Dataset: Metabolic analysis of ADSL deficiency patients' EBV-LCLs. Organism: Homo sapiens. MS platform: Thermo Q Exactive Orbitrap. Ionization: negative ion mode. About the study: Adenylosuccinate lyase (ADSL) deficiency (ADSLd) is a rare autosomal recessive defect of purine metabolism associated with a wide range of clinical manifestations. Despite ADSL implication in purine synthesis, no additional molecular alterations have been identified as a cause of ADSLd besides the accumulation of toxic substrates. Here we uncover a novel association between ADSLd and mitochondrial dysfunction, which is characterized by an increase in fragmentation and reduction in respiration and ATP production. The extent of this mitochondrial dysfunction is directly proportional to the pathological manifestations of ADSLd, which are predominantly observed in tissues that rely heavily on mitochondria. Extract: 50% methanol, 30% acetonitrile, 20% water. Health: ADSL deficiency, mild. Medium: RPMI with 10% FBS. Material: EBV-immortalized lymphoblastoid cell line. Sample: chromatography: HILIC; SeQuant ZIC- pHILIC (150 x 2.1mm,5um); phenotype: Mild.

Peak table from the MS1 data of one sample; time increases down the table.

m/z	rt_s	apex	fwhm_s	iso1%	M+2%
397.005	622	4.9e4	14	-	-
154.031	622	4.8e4	8	-	-
341.109	624	1.7e5	13	-	-
273.008	624	1.7e5	11	-	-
258.993	624	1.4e5	10	-	-
313.001	624	1.3e5	8	-	-
206.047	624	1.1e5	16	-	-
143.916	624	1.1e5	6	-	-
117.929	624	1.0e5	10	-	-
219.185	624	9.6e4	11	-	-
192.911	624	7.8e4	13	-	-
134.961	624	6.4e4	18	-	-
216.024	625	1.6e5	13	-	-
298.985	625	6.9e4	8	-	-
74.994	625	5.9e4	11	-	-
382.990	625	5.1e4	8	-	-
241.108	625	5.0e4	21	-	-
154.947	626	4.9e5	14	-	-
96.009	626	4.1e5	111	-	-
174.955	626	2.8e5	14	-	-
80.917	626	2.1e5	18	-	-
188.939	626	1.4e5	13	-	-
176.817	626	1.2e5	16	-	-
222.915	626	8.1e4	9	-	-
181.014	626	7.3e4	19	-	-
202.072	626	7.2e4	10	-	-
223.109	626	5.6e4	20	-	-
364.957	626	5.0e4	6	-	-
225.077	626	5.0e4	21	-	-
173.957	627	4.2e5	14	-	-
142.917	627	1.1e5	15	-	-
140.919	627	1.0e5	21	-	-
146.966	627	9.8e4	8	-	-
222.765	627	9.4e4	9	-	-
334.897	627	8.5e4	8	-	-
180.813	627	8.3e4	11	-	-
310.902	627	7.5e4	11	-	-
224.763	627	7.3e4	8	-	-
313.931	627	6.9e4	14	-	-
233.924	627	6.9e4	11	-	-
283.079	627	6.0e4	6	-	-
302.073	627	4.7e4	8	-	-
232.925	629	4.9e5	11	-	-
162.960	629	3.7e5	11	-	-
664.119	629	3.6e5	10	31	-
228.932	629	3.0e5	9	-	-
124.007	629	2.5e5	5	-	-
78.919	629	2.3e5	15	-	-
184.968	629	2.2e5	19	-	-
235.954	629	1.8e5	14	-	-
252.884	629	1.2e5	11	-	-
294.904	629	9.3e4	9	-	-
94.993	629	9.2e4	13	-	-
206.950	629	7.7e4	11	-	-
140.978	629	7.2e4	15	-	-
155.947	629	6.2e4	10	-	-
74.025	630	4.1e5	5	-	-
166.957	630	1.5e5	24	-	-
156.943	630	1.4e5	18	-	-
126.905	630	1.3e5	20	-	-
250.037	630	8.5e4	14	-	-
181.072	630	5.9e4	11	-	-
234.922	630	5.4e4	8	-	-
114.936	630	5.0e4	9	-	-
105.936	631	6.7e5	182	-	-
254.882	631	1.3e5	11	-	-
390.020	631	1.1e5	9	-	-
170.102	631	1.0e5	15	-	-
94.977	631	7.3e4	6	-	-
139.007	631	5.0e4	15	-	-
144.030	631	4.7e4	35	-	-
368.038	632	5.1e5	10	13	-
195.906	632	2.0e5	14	-	-
307.167	632	6.1e4	24	-	-
257.103	632	4.9e4	14	-	-
350.041	634	3.1e5	10	-	-
278.001	634	1.9e5	6	-	-
219.187	634	1.1e5	18	-	-
372.023	634	1.0e5	9	-	-
244.119	634	9.4e4	16	-	-
697.104	634	7.9e4	5	-	-
115.051	634	6.6e4	43	-	-
211.061	634	6.4e4	11	-	-
209.067	634	6.3e4	25	-	-
204.088	634	5.8e4	13	-	-
456.006	634	5.7e4	5	-	-
255.088	634	5.4e4	14	-	-
184.061	635	2.6e5	29	-	-
94.979	635	2.1e5	10	-	-
187.061	635	1.8e5	105	-	-
424.034	635	1.4e5	9	-	-
411.091	635	1.0e5	9	-	-
227.093	635	1.0e5	28	-	-
125.024	635	9.0e4	14	-	-
329.124	635	8.7e4	31	-	-
241.072	635	8.3e4	31	-	-
245.103	635	8.3e4	16	-	-
227.056	635	6.5e4	16	-	-
257.067	635	6.5e4	16	-	-
261.098	635	6.3e4	14	-	-
321.131	635	6.3e4	8	-	-
253.145	635	6.2e4	15	-	-
167.071	635	6.0e4	23	-	-
171.078	635	5.6e4	21	-	-
313.130	635	5.4e4	19	-	-
227.129	635	5.2e4	11	-	-
98.025	636	6.2e5	136	-	-
653.141	636	2.8e5	9	25	-
99.045	636	2.6e5	15	-	-
229.072	636	1.4e5	128	-	-
199.007	636	1.4e5	35	-	-
174.077	636	1.2e5	10	-	-
114.936	636	9.2e4	7	-	-
126.056	636	8.3e4	84	-	-
185.046	636	8.2e4	21	-	-
109.030	636	6.9e4	10	-	-
140.072	637	4.3e5	31	-	-
145.051	637	2.8e5	53	-	-
173.045	637	2.8e5	65	-	-
657.126	637	1.7e5	10	-	-
189.077	637	1.3e5	19	-	-
196.867	637	1.2e5	28	-	-
369.987	637	1.2e5	10	-	-
344.024	637	1.2e5	10	-	-
231.088	637	1.1e5	5	-	-
675.123	637	1.1e5	9	-	-
366.991	637	1.1e5	11	-	-
288.066	637	1.0e5	12	-	-
293.081	637	9.4e4	6	-	-
217.072	637	9.3e4	35	-	-
515.091	637	7.8e4	14	-	-
260.024	637	6.7e4	9	-	-
613.161	639	6.0e5	9	36	7
76.521	639	2.4e5	11	-	-
367.991	639	2.0e5	15	-	-
418.070	639	1.6e5	7	-	-
304.061	639	1.5e5	14	-	-
321.088	639	1.4e5	9	-	-
166.023	639	1.4e5	11	-	-
679.107	639	1.2e5	9	-	-
71.014	639	1.2e5	24	-	-
201.041	639	9.9e4	34	-	-
386.004	639	9.7e4	12	-	-
94.993	639	9.0e4	10	-	-
111.009	639	8.7e4	7	-	-
200.057	639	8.2e4	10	-	-
279.233	639	7.2e4	14	-	-
272.089	640	6.1e5	14	12	-
125.900	640	3.4e5	15	-	-
635.143	640	3.2e5	10	26	-
142.051	640	2.9e5	290	-	-
171.848	640	1.5e5	121	-	-
262.087	640	1.4e5	12	-	-
228.099	640	1.2e5	11	-	-
519.076	640	1.2e5	6	-	-
260.089	640	1.2e5	9	-	-
129.541	640	1.1e5	7	-	-
231.051	640	8.2e4	25	-	-
146.027	641	4.5e5	11	-	-
78.959	641	4.2e5	10	-	-
257.078	641	2.6e5	10	-	-
215.056	641	2.4e5	58	-	-
305.045	641	2.3e5	11	-	-
188.963	641	2.2e5	12	-	-
306.022	641	2.0e5	14	-	-
146.035	641	1.9e5	11	-	-
258.039	641	1.5e5	7	-	-
243.087	641	1.4e5	31	-	-
203.056	641	1.3e5	54	-	-
157.014	641	1.1e5	14	-	-
183.971	641	1.1e5	10	-	-
666.130	641	1.0e5	9	-	-
338.067	641	1.0e5	6	-	-
406.002	641	1.0e5	12	-	-
153.533	641	9.2e4	14	-	-
388.001	641	9.1e4	10	-	-
539.147	641	8.9e4	9	-	-
280.021	641	5.0e4	6	-	-
475.113	642	3.9e5	12	12	-
497.095	642	3.5e5	16	-	-
245.971	642	3.2e5	10	-	-
250.093	642	1.3e5	12	-	-
223.134	642	1.3e5	24	-	-
184.002	642	1.2e5	11	-	-
201.981	642	1.1e5	9	-	-
245.067	642	9.9e4	12	-	-
259.082	642	8.8e4	7	-	-
247.082	642	8.3e4	23	-	-
331.073	642	7.9e4	9	-	-
809.157	644	3.6e5	9	-	-
293.100	644	3.3e5	10	-	-
202.003	644	2.4e5	14	-	-
144.067	644	1.7e5	11	-	-
170.046	644	1.5e5	11	-	-
306.136	644	1.2e5	10	-	-
493.110	644	9.3e4	10	-	-
186.026	644	8.2e4	9	-	-
371.987	644	8.0e4	12	-	-
80.965	645	4.5e5	190	-	-
71.014	645	2.2e5	10	-	-
357.135	645	1.6e5	12	-	-
194.869	645	1.5e5	15	-	-
116.935	645	9.5e4	9	-	-
331.046	645	8.4e4	12	-	-
170.090	645	7.5e4	6	-	-
103.999	646	6.7e5	125	-	-
337.063	646	4.7e5	11	-	-
208.020	646	3.3e5	20	-	-
684.085	646	1.9e5	15	-	-
146.094	646	1.8e5	14	-	-
145.996	646	1.5e5	12	-	-
831.139	646	1.4e5	9	-	-
145.998	646	1.3e5	11	-	-
266.005	646	8.5e4	9	-	-
359.045	647	2.1e5	10	-	-
506.099	647	1.7e5	11	-	-
484.116	647	9.3e4	8	-	-
688.111	647	7.4e4	15	-	-
488.163	647	6.9e4	11	-	-
320.011	649	6.1e5	20	9	-
261.073	649	3.8e5	10	-	-
243.062	649	2.6e5	10	-	-
86.025	649	1.6e5	100	-	-
189.040	649	1.6e5	28	-	-
123.056	649	1.1e5	45	-	-
199.061	649	1.0e5	35	-	-
302.100	649	9.0e4	10	-	-
216.088	649	5.8e4	9	-	-
315.058	649	5.7e4	8	-	-
397.989	650	1.1e5	6	-	-
231.087	650	8.0e4	15	-	-
528.081	650	7.1e4	8	-	-
383.085	650	5.0e4	5	-	-
562.037	650	5.0e4	11	-	-
207.830	650	4.8e4	15	-	-
85.030	651	3.7e5	15	-	-
261.029	651	8.6e4	11	-	-
122.044	651	8.3e4	11	-	-
374.245	651	8.3e4	55	-	-
231.023	651	7.4e4	5	-	-
255.088	651	5.5e4	21	-	-
108.046	651	5.5e4	19	-	-
139.076	651	5.1e4	10	-	-
359.169	651	5.0e4	8	-	-
159.103	651	5.0e4	13	-	-
267.072	652	3.3e5	13	-	-
225.099	652	1.9e5	8	-	-
273.992	652	1.8e5	11	-	-
195.906	652	1.5e5	13	-	-
236.031	652	1.1e5	8	-	-
411.090	652	1.0e5	11	-	-
313.985	652	8.9e4	6	-	-
278.001	652	5.4e4	5	-	-
257.103	652	5.4e4	14	-	-
251.148	652	4.8e4	57	-	-
205.160	654	9.7e4	21	-	-
208.935	654	8.8e4	8	-	-
372.023	654	6.8e4	8	-	-
319.028	654	4.7e4	6	-	-
154.947	655	5.3e5	10	-	-
232.925	655	4.9e5	8	-	-
173.957	655	4.6e5	9	14	-
162.960	655	2.8e5	10	-	-
235.954	655	2.4e5	11	-	-
228.932	655	2.0e5	9	-	-
350.041	655	1.5e5	10	-	-
154.062	655	1.5e5	10	-	-
252.884	655	1.3e5	10	35	-
188.939	655	1.1e5	11	-	-
294.904	655	9.4e4	8	-	-
111.045	655	8.4e4	14	-	-
222.915	655	7.8e4	9	-	-
233.924	655	7.1e4	8	-	-
117.929	655	5.6e4	9	-	-
234.922	655	5.6e4	5	-	-
196.903	655	5.5e4	9	-	-
283.078	655	4.7e4	8	-	-
116.929	656	5.4e5	14	-	-
174.955	656	2.6e5	10	-	-
126.905	656	1.5e5	18	-	-
254.882	656	1.5e5	11	-	-
272.884	656	1.2e5	11	-	-
200.986	656	1.1e5	34	-	-
313.931	656	9.0e4	8	-	-
334.897	656	7.0e4	5	-	-
343.064	656	6.2e4	8	-	-
307.115	656	4.9e4	6	-	-
206.047	657	8.5e4	13	-	-
197.082	657	7.5e4	15	-	-
120.046	657	7.4e4	10	-	-
192.911	657	7.2e4	6	-	-
365.941	657	7.1e4	10	-	-
103.015	657	6.5e4	73	-	-
200.056	657	5.9e4	15	-	-
301.066	657	5.1e4	13	-	-
260.129	657	5.0e4	14	-	-
194.005	659	3.3e5	13	-	-
259.977	659	2.0e5	10	-	-
299.969	659	1.5e5	8	-	-
132.013	659	8.5e4	16	-	-
383.973	659	5.7e4	6	-	-
101.024	660	4.2e5	99	-	-
132.025	660	3.7e5	10	-	-
125.900	660	2.6e5	20	-	-
305.996	660	2.3e5	10	-	-
132.044	660	1.8e5	13	-	-
331.014	660	1.5e5	8	-	-
203.834	660	1.1e5	28	-	-
94.993	660	1.0e5	15	-	-
483.079	660	9.2e4	6	-	-
216.013	660	8.9e4	10	-	-
132.018	660	8.5e4	5	-	-
371.006	660	7.4e4	5	-	-
217.008	660	7.4e4	9	-	-
131.987	660	6.3e4	10	-	-
227.980	660	5.9e4	8	-	-
277.145	660	5.8e4	43	-	-
461.097	660	5.3e4	8	-	-
114.020	661	6.2e5	8	4	-
309.032	661	1.6e5	9	-	-
187.988	661	1.3e5	13	-	-
94.978	661	7.7e4	14	-	-
442.070	661	5.9e4	6	-	-
172.010	661	5.4e4	6	-	-
136.040	661	5.4e4	79	-	-
96.977	663	3.8e5	8	-	-
191.056	663	1.8e5	76	-	-
343.118	663	9.7e4	8	-	-
219.185	663	9.1e4	34	-	-
187.025	663	7.3e4	21	-	-
222.765	663	7.1e4	14	-	-
492.098	663	6.8e4	5	-	-
175.061	664	4.4e5	90	12	-
191.020	664	2.3e5	10	-	-
160.061	664	1.5e5	13	-	-
145.123	664	1.5e5	91	-	-
156.030	664	1.1e5	11	-	-
139.040	664	6.4e4	6	-	-
128.072	664	6.3e4	8	-	-
85.030	665	3.7e5	116	-	-
337.079	665	3.4e5	10	-	-
315.097	665	3.1e5	8	-	-
131.083	665	1.6e5	14	-	-
149.097	665	1.4e5	64	-	-
359.061	665	1.2e5	10	-	-
227.093	665	8.7e4	62	-	-
187.098	665	8.2e4	19	-	-
175.038	665	8.1e4	6	-	-
139.976	665	7.1e4	6	-	-
99.020	665	5.6e4	36	-	-
282.252	665	5.4e4	40	-	-
154.027	666	4.8e5	14	-	-
95.962	666	2.1e5	6	-	-
382.551	666	1.8e5	12	-	-
200.069	666	1.3e5	14	-	-
520.144	666	7.3e4	7	-	-
315.058	666	7.2e4	34	-	-
98.974	666	7.1e4	12	-	-
766.108	666	6.2e4	6	-	-
228.064	667	6.1e5	14	-	-
99.926	667	1.3e5	9	-	-
243.099	667	9.2e4	9	-	-
185.118	667	8.6e4	40	-	-
242.080	667	8.2e4	11	-	-
542.126	667	6.9e4	7	-	-
115.059	667	6.8e4	44	-	-
489.143	667	5.1e4	12	-	-
168.043	669	4.1e5	14	-	-
280.036	669	3.2e5	11	-	-
427.126	669	1.8e5	10	-	-
138.980	669	1.4e5	10	-	-
328.042	669	7.5e4	16	-	-
213.017	669	7.2e4	11	-	-
155.983	669	5.7e4	10	-	-
95.962	670	2.7e5	9	-	-
225.065	670	2.3e5	11	-	-
226.049	670	2.0e5	15	-	-
136.962	670	1.6e5	14	-	-
365.125	670	8.4e4	11	-	-
262.145	670	7.1e4	23	-	-
349.121	670	5.3e4	7	-	-
173.009	670	5.1e4	14	-	-
229.060	670	4.9e4	7	-	-
80.012	671	5.1e5	302	-	-
180.952	671	4.1e5	12	-	-
143.916	671	3.2e5	9	-	-
166.957	671	2.6e5	57	-	-
117.929	671	2.3e5	9	-	-
449.108	671	2.2e5	10	-	-
124.007	671	2.2e5	4	-	-
266.041	671	2.1e5	12	-	-
118.952	671	2.1e5	14	-	-
174.947	671	1.4e5	16	-	-
219.187	671	1.2e5	31	-	-
350.024	671	1.1e5	13	-	-
94.993	671	9.8e4	6	-	-
244.034	671	9.4e4	15	-	-
471.090	671	8.1e4	11	-	-
114.936	671	8.1e4	14	-	-
84.991	671	7.7e4	30	-	-
